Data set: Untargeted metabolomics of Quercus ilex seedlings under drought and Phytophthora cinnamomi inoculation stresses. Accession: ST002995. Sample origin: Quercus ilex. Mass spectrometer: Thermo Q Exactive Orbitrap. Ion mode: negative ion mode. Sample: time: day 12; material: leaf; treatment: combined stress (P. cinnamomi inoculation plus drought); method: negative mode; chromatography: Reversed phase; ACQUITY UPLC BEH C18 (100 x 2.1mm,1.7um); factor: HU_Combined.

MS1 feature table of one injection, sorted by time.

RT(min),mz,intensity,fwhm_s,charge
0.41,312.9032,8.0e5,2,-
0.42,454.9269,1.9e6,1,-
0.42,145.9417,1.3e6,3,-
0.42,456.9241,8.6e5,1,-
0.42,424.9078,7.1e6,1,-
0.42,356.9209,6.1e6,1,-
0.42,132.9234,3.4e6,1,-
0.42,408.9337,3.4e6,1,-
0.42,470.9023,3.2e6,1,1
0.42,189.9315,3.1e6,3,-
0.42,100.9336,2.7e6,1,-
0.42,115.9207,2.1e6,1,-
0.42,426.9048,2.1e6,1,-
0.42,358.9180,1.9e6,1,-
0.42,134.9879,1.5e6,1,-
0.42,190.9284,1.2e6,1,-
0.42,312.9513,1.1e6,3,-
0.43,294.9532,7.0e6,1,1
0.43,228.9635,4.3e6,1,-
0.43,227.9663,3.7e6,1,1
0.43,362.9408,2.3e6,2,-
0.43,592.8312,2.2e6,1,-
0.43,210.9922,2.1e6,1,-
0.43,287.0848,1.9e6,2,-
0.43,258.9173,1.9e6,2,-
0.43,492.8955,1.4e6,2,-
0.43,576.8570,1.4e6,1,-
0.43,371.0460,1.2e6,1,-
0.43,446.9023,1.2e6,1,-
0.43,660.8188,1.1e6,1,-
0.43,342.8785,9.3e5,1,-
0.43,355.0720,7.3e5,1,-
0.43,478.8503,3.3e6,1,-
0.43,462.8764,2.8e6,1,-
0.43,562.8116,2.0e6,1,-
0.43,494.8247,1.9e6,1,-
0.43,546.8377,1.8e6,1,-
0.43,630.7991,1.4e6,1,-
0.43,646.7734,1.4e6,1,-
0.43,578.7859,1.2e6,1,-
0.43,480.8481,1.1e6,1,-
0.43,530.8636,9.2e5,1,-
0.43,496.8224,8.1e5,1,-
0.44,432.8571,6.8e6,1,-
0.44,516.8182,5.4e6,1,-
0.44,532.7923,5.0e6,1,-
0.44,332.9218,4.2e6,1,-
0.44,464.8050,3.8e6,1,-
0.44,416.8832,3.4e6,1,-
0.44,600.7799,3.1e6,1,-
0.44,500.8448,3.1e6,1,-
0.44,382.8414,2.6e6,1,-
0.44,341.0269,2.5e6,2,-
0.44,616.7538,2.4e6,1,-
0.44,584.8058,2.3e6,1,-
0.44,548.7664,2.0e6,1,-
0.44,325.0531,2.0e6,2,-
0.44,668.7675,1.9e6,1,-
0.44,684.7411,1.8e6,1,-
0.44,534.7904,1.8e6,1,-
0.44,409.0145,1.6e6,1,-
0.44,518.8164,1.5e6,1,-
0.44,434.8548,1.5e6,1,-
0.44,424.9885,1.4e6,1,-
0.44,466.8030,1.4e6,1,-
0.44,602.7780,1.3e6,1,-
0.44,752.7288,1.3e6,1,-
0.44,618.7520,1.2e6,1,-
0.44,484.8707,1.1e6,1,-
0.44,492.9760,1.1e6,1,-
0.44,568.8318,1.1e6,1,-
0.44,316.9478,1.0e6,1,-
0.44,400.9092,9.1e5,1,-
0.44,652.7937,8.0e5,1,-
0.44,393.0406,7.6e5,1,-
0.44,477.0021,7.4e5,1,-
0.44,257.0658,6.0e6,2,-
0.44,248.9604,4.8e6,2,-
0.44,241.0918,4.5e6,2,-
0.45,194.1033,5.4e6,1,-
0.45,309.0226,1.8e6,1,-
0.45,332.8795,8.3e5,1,-
0.45,180.9309,6.9e6,2,-
0.45,154.0621,5.8e6,2,1
0.45,71.0135,3.7e6,2,-
0.45,266.9788,3.5e6,1,-
0.45,266.9695,2.0e6,1,-
0.45,248.9183,1.5e6,1,-
0.45,132.0431,1.4e6,1,-
0.46,229.0229,5.3e6,2,-
0.46,341.1198,4.6e6,1,-
0.46,232.8924,2.4e6,2,-
0.46,204.9788,1.7e6,1,-
0.46,102.9567,1.7e6,1,-
0.46,269.0877,1.6e6,2,-
0.46,134.0344,1.4e6,1,-
0.46,220.0822,1.2e6,2,-
0.46,133.0335,6.9e6,1,-
0.46,305.0642,4.4e6,1,-
0.46,326.1088,4.1e6,2,-
0.46,232.9020,3.9e6,2,-
0.46,412.9659,3.7e6,1,-
0.46,216.9283,3.6e6,1,-
0.46,180.9215,2.9e6,2,-
0.46,88.0403,2.6e6,1,-
0.46,233.0775,2.5e6,2,-
0.46,154.9281,2.3e6,1,-
0.46,189.0518,2.2e6,2,-
0.46,457.1676,2.1e6,2,-
0.46,312.0934,1.3e6,1,-
0.46,162.0408,9.9e5,2,-
0.46,227.0768,9.7e5,2,-
0.47,261.0378,7.1e6,2,-
0.47,219.0452,6.4e6,1,-
0.47,259.0222,5.3e6,2,-
0.47,102.0559,5.1e6,2,-
0.47,243.0274,5.0e6,2,-
0.47,279.0482,4.8e6,1,-
0.47,294.0830,4.1e6,2,-
0.47,244.0227,3.8e6,1,-
0.47,471.1352,2.9e6,2,-
0.47,243.0177,2.0e6,2,-
0.47,206.0667,1.8e6,2,-
0.47,283.0669,1.5e6,2,-
0.47,203.0672,1.3e6,2,-
0.47,167.9972,1.2e6,1,-
0.47,517.1404,7.6e5,2,-
0.47,366.1084,6.8e6,1,-
0.47,308.0985,5.7e6,1,-
0.47,283.0491,5.3e6,2,-
0.47,369.0840,5.3e6,1,-
0.47,382.1034,4.9e6,1,-
0.47,176.9358,4.6e6,2,-
0.47,181.0718,4.4e6,7,-
0.47,338.0774,4.4e6,1,-
0.47,351.1103,4.3e6,1,-
0.47,381.0841,4.3e6,1,-
0.47,103.0036,4.1e6,2,-
0.47,258.9820,3.6e6,1,-
0.47,488.1622,3.6e6,1,-
0.47,176.0565,3.5e6,1,-
0.47,278.9812,3.5e6,1,-
0.47,359.1194,3.5e6,2,-
0.47,260.9802,3.4e6,1,-
0.47,397.1155,3.3e6,1,-
0.47,325.1139,3.0e6,2,-
0.47,187.0365,2.8e6,3,-
0.47,235.0459,2.7e6,2,-
0.47,337.0440,2.3e6,2,-
0.47,262.9862,2.3e6,1,-
0.47,472.1667,2.0e6,1,-
0.47,259.0127,1.9e6,2,-
0.47,97.9594,1.6e6,7,-
0.47,559.0432,1.5e6,1,-
0.47,261.0286,1.4e6,1,-
0.47,255.0722,1.3e6,4,-
0.48,323.0789,7.0e6,2,-
0.48,151.0611,6.3e6,3,-
0.48,335.0384,5.3e6,1,-
0.48,307.0339,5.0e6,2,-
0.48,507.1562,4.6e6,1,-
0.48,375.1143,4.5e6,1,-
0.48,226.0568,4.3e6,1,-
0.48,75.0086,4.3e6,6,-
0.48,404.1034,4.1e6,1,-
0.48,213.0169,4.0e6,2,-
0.48,403.1090,3.8e6,1,-
0.48,99.0087,3.6e6,9,-
0.48,347.0760,3.4e6,2,-
0.48,197.0221,3.4e6,2,-
0.48,433.1195,2.5e6,1,-
0.48,313.1139,2.4e6,2,-
0.48,475.1302,2.1e6,2,-
0.48,73.0293,2.0e6,2,-
0.48,491.1619,1.9e6,1,-
0.48,373.0986,1.8e6,2,-
0.48,95.0138,1.7e6,3,-
0.48,83.0138,1.4e6,2,-
0.48,331.0800,1.2e6,3,-
0.48,79.9572,1.2e6,2,-
0.48,115.0400,1.0e6,5,-
0.48,335.0287,5.9e6,1,-
0.48,409.0771,5.0e6,2,-
0.48,579.1778,4.6e6,1,-
0.48,505.1778,4.0e6,2,-
0.48,197.0662,3.9e6,2,-
0.48,151.0069,3.8e6,2,-
0.48,297.0825,3.7e6,2,-
0.48,138.9706,3.5e6,2,-
0.48,409.0639,3.1e6,2,-
0.48,411.0803,2.8e6,1,-
0.48,285.0648,2.5e6,2,-
0.48,393.0822,2.3e6,2,-
0.48,399.1143,2.3e6,2,-
0.48,189.0404,2.0e6,6,-
0.48,98.9643,2.0e6,7,-
0.48,563.1824,1.8e6,2,-
0.48,203.0310,1.4e6,3,-
0.48,167.0558,1.0e6,2,-
0.49,454.1208,6.3e6,1,-
